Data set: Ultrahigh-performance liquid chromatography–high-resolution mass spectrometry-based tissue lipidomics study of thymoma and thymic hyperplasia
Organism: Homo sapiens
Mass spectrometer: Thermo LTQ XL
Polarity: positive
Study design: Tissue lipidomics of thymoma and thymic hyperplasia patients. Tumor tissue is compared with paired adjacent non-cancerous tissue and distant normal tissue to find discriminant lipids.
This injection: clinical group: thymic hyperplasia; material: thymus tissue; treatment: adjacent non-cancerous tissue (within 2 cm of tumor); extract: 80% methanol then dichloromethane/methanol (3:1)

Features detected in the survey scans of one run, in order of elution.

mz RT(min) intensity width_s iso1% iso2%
133.105 15.41 3.9e3 36 - -
670.633 15.42 6.6e4 8 31 8
760.642 15.42 2.2e4 22 - -
143.154 15.42 7.3e3 23 - -
628.600 15.42 5.8e3 15 - -
877.766 15.42 4.7e3 23 - -
941.796 15.44 2.6e4 28 - -
968.824 15.44 9.2e3 12 51 -
837.734 15.44 8.0e3 35 - -
668.617 15.44 6.5e3 12 - -
876.762 15.44 5.0e3 41 - -
776.673 15.44 4.3e3 16 75 -
198.694 15.44 4.2e3 38 - -
695.537 15.44 4.2e3 11 - -
416.372 15.44 4.1e3 121 - -
775.661 15.46 3.8e3 20 - -
880.756 15.48 5.4e3 13 63 -
700.524 15.48 3.9e3 6 - -
874.322 15.49 1.5e4 8 85 70
602.584 15.49 4.0e3 22 - -
930.808 15.49 3.9e3 54 - -
684.612 15.51 7.1e4 15 34 -
679.705 15.51 1.6e4 7 59 -
384.934 15.51 6.7e3 40 - -
198.685 15.51 5.5e3 14 - -
840.764 15.51 4.5e3 9 - -
872.707 15.53 1.7e4 8 53 -
715.584 15.53 1.4e4 27 39 -
838.747 15.53 1.3e4 11 56 -
922.721 15.53 1.1e4 7 58 -
846.691 15.53 9.9e3 6 52 -
810.716 15.53 4.7e3 24 - -
1177.810 15.54 1.2e4 13 78 -
741.598 15.54 5.2e3 7 51 -
114.110 15.54 3.7e3 9 - -
864.763 15.56 5.1e4 37 - -
807.824 15.56 4.9e3 6 - -
109.255 15.58 6.8e4 5 - -
833.840 15.58 2.2e4 8 54 22
112.036 15.58 1.7e4 5 - -
